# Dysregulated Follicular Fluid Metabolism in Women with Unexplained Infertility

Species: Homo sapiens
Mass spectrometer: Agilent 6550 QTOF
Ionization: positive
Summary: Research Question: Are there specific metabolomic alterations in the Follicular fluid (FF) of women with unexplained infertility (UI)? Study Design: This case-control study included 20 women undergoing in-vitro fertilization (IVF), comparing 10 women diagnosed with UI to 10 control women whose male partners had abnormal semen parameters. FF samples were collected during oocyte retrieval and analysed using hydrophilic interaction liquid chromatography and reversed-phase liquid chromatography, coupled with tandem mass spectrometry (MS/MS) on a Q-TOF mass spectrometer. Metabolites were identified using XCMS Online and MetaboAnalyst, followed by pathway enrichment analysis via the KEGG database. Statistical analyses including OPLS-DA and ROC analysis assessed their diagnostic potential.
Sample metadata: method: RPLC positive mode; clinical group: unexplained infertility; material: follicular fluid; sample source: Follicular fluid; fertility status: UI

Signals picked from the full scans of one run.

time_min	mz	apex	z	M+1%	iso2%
16.63	448.2977	3.1e3	-	-	-
16.63	546.4327	3.0e3	-	-	-
16.63	240.1793	2.5e3	-	-	-
16.63	472.4333	2.5e3	-	-	-
16.63	551.6278	2.5e3	-	-	-
16.63	332.2784	2.3e3	-	-	-
16.63	474.2847	2.3e3	-	-	-
16.63	209.1525	2.1e3	-	-	-
16.63	278.1956	1.9e3	-	-	-
16.63	444.4010	1.8e3	-	-	-
16.68	326.3756	7.2e3	-	-	-
16.68	246.2411	6.7e3	-	-	-
16.68	251.1260	6.4e3	-	-	-
16.68	311.1833	5.8e3	-	-	-
16.68	376.1995	5.7e3	-	-	-
16.68	355.3657	4.8e3	-	-	-
16.68	290.2671	4.6e3	-	-	-
16.68	121.0380	4.4e3	-	-	-
16.68	358.3284	4.1e3	-	-	-
16.68	296.1836	3.8e3	-	-	-
16.68	504.3377	3.0e3	-	-	-
16.68	381.3807	2.9e3	-	-	-
16.68	327.2986	2.8e3	-	-	-
16.68	293.1685	2.8e3	-	-	-
16.68	254.2463	2.6e3	-	-	-
16.68	230.2459	2.4e3	-	-	-
16.68	338.2280	2.4e3	-	-	-
16.68	218.2099	2.2e3	-	-	-
16.68	646.3561	2.2e3	-	-	-
16.68	330.3343	2.1e3	-	-	-
16.68	402.3545	2.1e3	-	-	-
16.68	504.3841	2.1e3	-	-	-
16.68	518.4001	2.0e3	-	-	-
16.68	390.3183	1.9e3	-	-	-
16.68	322.3161	1.9e3	-	-	-
16.68	430.3867	1.8e3	-	-	-
16.68	299.3035	1.7e3	-	-	-
16.68	233.1144	1.7e3	-	-	-
16.68	242.2097	1.6e3	-	-	-
16.77	810.5951	7.4e3	-	-	-
16.77	784.5779	7.2e3	-	-	-
16.77	242.2828	4.3e3	-	-	-
16.77	272.2564	3.8e3	-	-	-
16.77	214.2515	3.5e3	-	-	-
16.77	300.2882	2.1e3	-	-	-
16.77	244.2254	2.1e3	-	-	-
16.77	374.3235	1.8e3	-	-	-
16.77	128.1425	1.7e3	-	-	-
16.77	294.1602	1.7e3	-	-	-
16.77	341.3530	1.6e3	-	-	-
16.84	427.3862	7.1e3	-	-	-
16.84	296.2926	7.1e3	-	-	-
16.84	485.3554	4.8e3	-	-	-
16.84	312.3600	4.7e3	-	-	-
16.84	340.3911	4.4e3	-	-	-
16.84	355.2146	3.7e3	-	-	-
16.84	324.3238	3.6e3	-	-	-
16.84	158.0952	3.2e3	-	-	-
16.84	285.2888	2.5e3	-	-	-
16.84	390.2624	2.4e3	-	-	-
16.84	202.1782	1.8e3	-	-	-
16.84	599.3858	1.5e3	-	-	-
16.84	370.2924	1.5e3	-	-	-
16.92	201.0419	5.0e3	-	-	-
16.92	134.9686	4.9e3	-	-	-
16.92	113.0832	4.7e3	-	-	-
16.92	568.3360	4.3e3	-	-	-
16.92	518.3181	4.2e3	1	37	-
16.92	151.1112	4.1e3	-	-	-
16.92	494.3203	3.7e3	-	-	-
16.92	256.2983	3.3e3	-	-	-
16.92	122.0959	2.9e3	-	-	-
16.92	127.0724	2.7e3	-	-	-
16.92	228.2674	2.3e3	-	-	-
16.92	118.1220	2.0e3	-	-	-
16.92	482.3563	2.0e3	-	-	-
16.92	478.3208	1.8e3	-	-	-
16.92	480.3416	1.7e3	-	-	-
16.92	268.1527	1.6e3	-	-	-
16.92	149.0590	1.6e3	-	-	-
16.92	173.0114	1.6e3	-	-	-
16.92	542.3191	1.5e3	-	-	-
16.92	570.2593	1.5e3	-	-	-
16.92	570.3492	1.4e3	-	-	-
16.92	160.1317	1.3e3	-	-	-
16.92	510.3521	1.2e3	-	-	-
16.92	116.0697	1.1e3	-	-	-
16.92	191.1414	1.1e3	-	-	-
16.92	175.1157	9.2e2	-	-	-
16.92	229.1476	9.2e2	-	-	-
16.92	107.0849	8.5e2	-	-	-
17.00	123.0799	3.5e3	-	-	-
17.00	112.9988	3.3e3	-	-	-
17.00	143.9988	3.1e3	-	-	-
17.00	235.1674	2.5e3	-	-	-
17.00	188.0342	2.1e3	-	-	-
17.00	177.0530	2.0e3	-	-	-
17.00	193.0101	2.0e3	-	-	-
17.00	179.1064	1.9e3	-	-	-
17.00	178.1159	1.7e3	-	-	-
17.00	115.0805	1.6e3	-	-	-
17.00	702.2344	1.6e3	-	-	-
17.00	188.0909	1.5e3	-	-	-
17.00	112.8948	1.5e3	-	-	-
17.00	221.1519	1.3e3	-	-	-
17.00	125.0696	9.4e2	-	-	-
17.00	132.8885	9.3e2	-	-	-
17.00	186.0656	8.8e2	-	-	-
17.00	158.1155	7.8e2	-	-	-
17.00	134.8857	7.3e2	-	-	-
17.00	184.0271	6.8e2	-	-	-
17.09	162.1117	4.2e3	-	-	-
17.09	109.1003	1.9e3	-	-	-
17.09	146.9936	1.1e3	-	-	-
17.09	382.6915	1.0e3	-	-	-
17.09	295.1883	9.7e2	-	-	-
17.09	324.7334	9.4e2	-	-	-
17.09	248.8050	9.3e2	-	-	-
17.09	191.1060	8.3e2	-	-	-
17.09	132.0798	7.8e2	-	-	-
17.09	197.1520	6.3e2	-	-	-
17.09	114.0627	6.1e2	-	-	-
17.09	242.1280	5.8e2	-	-	-
17.09	418.6599	5.7e2	-	-	-
17.13	236.1480	3.3e3	-	-	-
17.13	163.1210	2.5e3	-	-	-
17.13	137.0956	2.0e3	-	-	-
17.13	308.7603	1.7e3	-	-	-
17.13	217.1034	1.1e3	-	-	-
17.13	192.8439	1.1e3	-	-	-
17.13	310.7576	1.1e3	-	-	-
17.13	109.0643	1.1e3	-	-	-
17.13	360.7014	9.9e2	-	-	-
17.13	420.6570	9.2e2	-	-	-
17.13	147.1154	9.0e2	-	-	-
17.13	384.6891	8.4e2	-	-	-
17.13	322.7363	6.8e2	-	-	-
17.13	221.1156	6.4e2	-	-	-
17.13	192.9267	6.0e2	-	-	-
17.13	123.0432	6.0e2	-	-	-
17.13	380.6940	5.2e2	-	-	-
17.21	194.1167	7.7e3	-	-	-
17.21	132.1011	3.7e3	-	-	-
17.21	138.0541	3.1e3	-	-	-
17.21	148.1123	1.7e3	-	-	-
17.21	250.8021	1.5e3	-	-	-
17.21	366.7182	1.4e3	-	-	-
17.21	163.0745	1.4e3	-	-	-
17.21	164.9280	8.6e2	-	-	-
17.21	362.6982	7.4e2	-	-	-
17.21	478.6141	7.3e2	-	-	-
17.21	424.6756	7.1e2	-	-	-
17.21	256.8188	6.1e2	-	-	-
17.21	370.3522	6.0e2	-	-	-
17.21	476.6172	5.3e2	-	-	-
17.21	358.7047	5.0e2	-	-	-
17.21	536.5727	4.8e2	-	-	-
17.21	244.1057	4.6e2	-	-	-
17.27	112.0990	1.8e3	-	-	-
17.27	135.0438	1.8e3	-	-	-
17.27	306.7634	1.1e3	-	-	-
17.27	189.9704	9.8e2	-	-	-
17.27	144.9953	6.9e2	-	-	-
17.27	187.0621	6.7e2	-	-	-
17.27	289.9364	6.5e2	-	-	-
17.27	112.0825	6.1e2	-	-	-
17.27	193.0472	5.5e2	-	-	-
17.27	442.6461	4.6e2	-	-	-
17.29	152.0567	5.5e3	-	-	-
17.29	148.9439	2.8e3	-	-	-
17.29	125.0592	9.9e2	-	-	-
17.29	368.7151	9.8e2	-	-	-
17.29	426.6742	8.6e2	-	-	-
17.29	364.7215	8.4e2	-	-	-
17.29	145.0666	7.3e2	-	-	-
17.29	126.0543	7.1e2	-	-	-
17.29	151.0373	4.0e2	-	-	-
17.29	314.7738	3.8e2	-	-	-
17.29	422.6785	3.2e2	-	-	-
17.33	333.1021	1.5e3	-	-	-
17.33	120.0887	7.7e2	-	-	-
17.33	160.0035	4.7e2	-	-	-
17.33	169.1213	4.0e2	-	-	-
17.33	300.8287	3.1e2	-	-	-
17.35	206.9854	8.7e2	-	-	-
17.35	222.1117	7.2e2	-	-	-
17.35	254.8215	7.1e2	-	-	-
17.35	198.1218	5.1e2	-	-	-
17.35	345.1673	3.9e2	-	-	-
17.35	125.0227	3.5e2	-	-	-
17.35	542.5894	3.2e2	-	-	-
17.39	120.0546	5.9e2	-	-	-
17.39	200.0921	5.4e2	-	-	-
17.39	207.0599	3.5e2	-	-	-
17.39	159.9734	3.4e2	-	-	-
17.39	190.0687	3.3e2	-	-	-
17.42	165.0339	5.7e2	-	-	-
17.42	170.1272	5.1e2	-	-	-
17.42	169.9886	4.9e2	-	-	-
17.42	173.0582	4.9e2	-	-	-
17.42	155.1058	4.5e2	-	-	-
17.42	326.9148	2.8e2	-	-	-
17.46	131.9291	1.3e3	-	-	-
17.46	193.0812	8.8e2	-	-	-
17.46	178.1212	7.1e2	-	-	-
17.46	133.0435	6.2e2	-	-	-
17.46	213.0159	5.9e2	-	-	-
17.46	160.0945	4.6e2	-	-	-
17.46	145.0348	4.0e2	-	-	-
17.46	188.0686	3.9e2	-	-	-
17.46	221.0755	3.9e2	-	-	-
17.46	133.9696	3.6e2	-	-	-
17.46	378.8929	2.7e2	-	-	-
17.48	171.1116	3.3e3	1	13	-
17.48	137.0391	9.5e2	-	-	-
17.48	147.0224	8.6e2	-	-	-
17.48	250.9807	5.8e2	-	-	-
17.48	239.0304	5.3e2	-	-	-
17.48	185.1264	4.7e2	-	-	-
17.48	189.0335	4.0e2	-	-	-
17.48	280.9101	3.9e2	-	-	-
17.48	157.9685	3.4e2	-	-	-
17.52	197.0305	2.1e3	-	-	-
17.52	101.0177	1.1e3	-	-	-
17.52	161.0379	9.9e2	-	-	-
17.52	175.0170	8.4e2	-	-	-
17.52	190.9424	4.1e2	-	-	-
17.52	174.0548	3.8e2	-	-	-
17.52	420.8607	3.1e2	-	-	-
17.56	163.0344	2.9e3	-	-	-
17.56	209.0749	2.6e3	1	20	-
17.56	376.8967	1.6e3	-	-	-
17.56	141.9582	8.5e2	-	-	-
17.56	211.0199	6.9e2	-	-	-
17.56	172.9880	5.4e2	-	-	-
17.56	103.0533	3.8e2	-	-	-
17.56	227.0434	3.6e2	-	-	-
17.56	279.2304	3.2e2	-	-	-
17.59	197.0046	3.3e3	-	-	-
17.59	214.9706	1.0e3	-	-	-
17.59	207.0794	9.5e2	-	-	-
17.59	140.9856	8.4e2	-	-	-
17.59	136.9938	7.3e2	-	-	-
17.59	217.0126	6.5e2	-	-	-
17.59	434.8557	6.2e2	-	-	-
17.59	191.0842	5.0e2	-	-	-
17.59	258.9270	4.7e2	-	-	-
17.59	102.9474	4.4e2	-	-	-
17.59	192.0168	4.4e2	-	-	-
17.59	331.2233	3.9e2	-	-	-
17.59	182.0801	3.3e2	-	-	-
17.59	241.0109	3.3e2	-	-	-
17.59	102.0550	3.0e2	-	-	-
17.63	177.0690	7.0e3	1	13	-
17.63	119.0278	5.9e3	1	6	64
17.63	162.0511	1.7e3	-	-	-
17.63	112.0988	1.5e3	-	-	-
17.63	195.0354	1.4e3	-	-	-
17.63	160.0535	1.3e3	-	-	-
17.63	259.0566	1.1e3	-	-	-
17.63	146.0609	8.5e2	-	-	-
17.63	255.0463	8.5e2	-	-	-
17.63	117.0486	7.9e2	-	-	-
17.63	161.0572	6.5e2	-	-	-
17.63	316.9694	5.7e2	-	-	-
17.63	452.8785	5.3e2	-	-	-
17.63	198.0040	5.2e2	-	-	-
17.63	273.0119	5.1e2	-	-	-
17.63	117.9943	3.8e2	-	-	-
17.63	281.2452	3.5e2	-	-	-
17.63	225.0641	3.1e2	-	-	-
17.66	113.9630	1.7e3	-	-	-
17.66	114.9835	1.1e3	-	-	-
17.66	137.0690	8.7e2	-	-	-
17.66	276.9775	8.4e2	-	-	-
17.66	221.1119	6.3e2	-	-	-
17.66	287.0521	5.8e2	-	-	-
17.66	156.9752	5.5e2	-	-	-
17.66	138.9631	3.7e2	-	-	-
17.66	255.2294	3.6e2	-	-	-
17.66	203.0012	3.3e2	-	-	-
17.70	199.0004	6.3e3	-	-	-
17.70	257.0421	2.7e3	-	-	-
17.70	241.0474	8.0e2	-	-	-
17.70	149.0686	7.8e2	-	-	-
17.70	192.9379	4.7e2	-	-	-
17.70	216.9679	3.5e2	-	-	-
17.70	156.0312	3.4e2	-	-	-
17.70	227.0143	2.8e2	-	-	-
17.72	315.0125	1.1e3	-	-	-
17.72	189.9904	7.1e2	-	-	-
17.72	229.0109	6.3e2	-	-	-
17.72	171.0573	5.0e2	-	-	-
17.72	138.9899	4.7e2	-	-	-
17.72	240.0261	4.0e2	-	-	-
17.75	218.0221	5.1e2	-	-	-
17.75	204.0060	4.1e2	-	-	-
17.77	149.0649	8.3e2	-	-	-
17.77	121.0639	3.9e2	-	-	-
17.77	189.0671	3.1e2	-	-	-
17.80	108.0446	8.2e2	-	-	-
17.80	160.0037	3.6e2	-	-	-
17.80	316.0130	3.3e2	-	-	-
17.82	139.9869	5.9e2	-	-	-
17.82	317.0101	4.2e2	-	-	-
17.82	215.0868	3.1e2	-	-	-
17.82	400.8568	2.6e2	-	-	-
17.84	331.2233	3.7e2	-	-	-
17.84	129.9701	3.1e2	-	-	-
17.88	208.9830	5.8e2	-	-	-
17.88	151.0487	5.0e2	-	-	-
17.88	195.0624	4.0e2	-	-	-
17.89	200.0006	8.8e2	-	-	-
17.89	258.0428	5.2e2	-	-	-
17.89	208.9535	3.1e2	-	-	-
17.91	133.9270	8.6e2	-	-	-
17.91	229.0838	7.5e2	-	-	-
17.91	130.0850	4.0e2	-	-	-
17.94	117.0709	4.7e2	-	-	-
17.94	127.5555	4.7e2	-	-	-
17.94	419.3130	3.9e2	-	-	-
17.94	279.2299	2.7e2	-	-	-
17.96	147.0446	1.3e3	-	-	-
17.96	227.0756	7.9e2	-	-	-
17.96	222.1111	2.9e2	-	-	-
17.98	146.0908	5.6e2	-	-	-
17.98	199.0473	4.6e2	-	-	-
17.99	150.9416	1.2e3	-	-	-
17.99	164.9195	9.4e2	-	-	-
17.99	243.9233	3.7e2	-	-	-
17.99	253.0031	2.7e2	-	-	-
18.01	207.0795	5.9e2	-	-	-
18.01	169.0853	4.7e2	-	-	-
18.01	158.1526	3.6e2	-	-	-
18.01	156.9764	3.5e2	-	-	-
18.03	121.0633	5.7e2	-	-	-
18.03	109.0280	5.6e2	-	-	-
18.03	255.1060	3.5e2	-	-	-
18.03	202.9992	3.4e2	-	-	-
18.07	200.0918	4.9e2	-	-	-
18.07	140.0340	4.2e2	-	-	-
18.07	102.0544	4.0e2	-	-	-
18.09	181.0837	5.7e2	-	-	-
18.09	144.0643	4.1e2	-	-	-
18.09	165.0505	4.1e2	-	-	-
18.09	205.0475	3.1e2	-	-	-
18.10	147.0534	1.1e3	-	-	-
18.10	125.0944	5.3e2	-	-	-
18.10	150.0542	5.2e2	-	-	-
18.10	148.0409	5.1e2	-	-	-
18.10	159.9741	3.2e2	-	-	-
18.13	146.0696	6.2e2	-	-	-
18.13	215.0862	5.2e2	-	-	-
18.13	244.1031	4.1e2	-	-	-
18.13	268.0043	3.7e2	-	-	-
18.13	191.9394	3.5e2	-	-	-
18.13	128.9827	3.3e2	-	-	-
18.13	145.0465	3.2e2	-	-	-
18.13	188.0691	3.1e2	-	-	-
18.15	146.0604	8.8e2	-	-	-
18.15	120.0532	6.6e2	-	-	-
18.15	144.0423	4.6e2	-	-	-
18.15	310.7575	3.7e2	-	-	-
18.15	151.0498	3.3e2	-	-	-
18.17	171.0617	4.5e2	-	-	-
18.17	407.1070	4.2e2	-	-	-
18.17	149.0949	4.0e2	-	-	-
18.17	279.2300	3.5e2	-	-	-
18.17	171.1103	3.1e2	-	-	-
18.18	137.0664	1.1e3	-	-	-
18.18	127.0479	6.4e2	-	-	-
18.18	392.2848	2.4e2	-	-	-
18.20	165.0643	5.8e2	-	-	-
18.20	306.7634	3.6e2	-	-	-
18.20	132.9008	3.5e2	-	-	-
18.20	118.0645	3.1e2	-	-	-
18.20	156.0321	2.9e2	-	-	-
18.22	173.9979	4.3e2	-	-	-
18.22	112.9774	3.8e2	-	-	-
18.22	153.0656	3.4e2	-	-	-
18.22	274.9808	3.0e2	-	-	-
18.26	123.0431	7.5e2	-	-	-
18.26	135.1164	6.2e2	-	-	-
18.26	117.0693	4.7e2	-	-	-
18.26	137.1318	3.9e2	-	-	-
18.26	279.1572	2.8e2	-	-	-
18.27	117.9930	3.5e2	-	-	-
18.29	191.9683	3.5e2	-	-	-
18.32	178.0724	5.9e2	-	-	-
18.32	240.0829	5.3e2	-	-	-
18.32	222.1117	3.8e2	-	-	-
18.32	156.9753	3.4e2	-	-	-
18.34	120.0484	8.6e2	-	-	-
18.36	140.0341	4.3e2	-	-	-
18.36	150.0553	3.7e2	-	-	-
18.39	331.2248	4.7e2	-	-	-
18.41	145.0672	6.8e2	-	-	-
18.41	100.0387	6.6e2	-	-	-
18.41	306.7633	5.4e2	-	-	-
18.44	137.0231	6.6e2	-	-	-
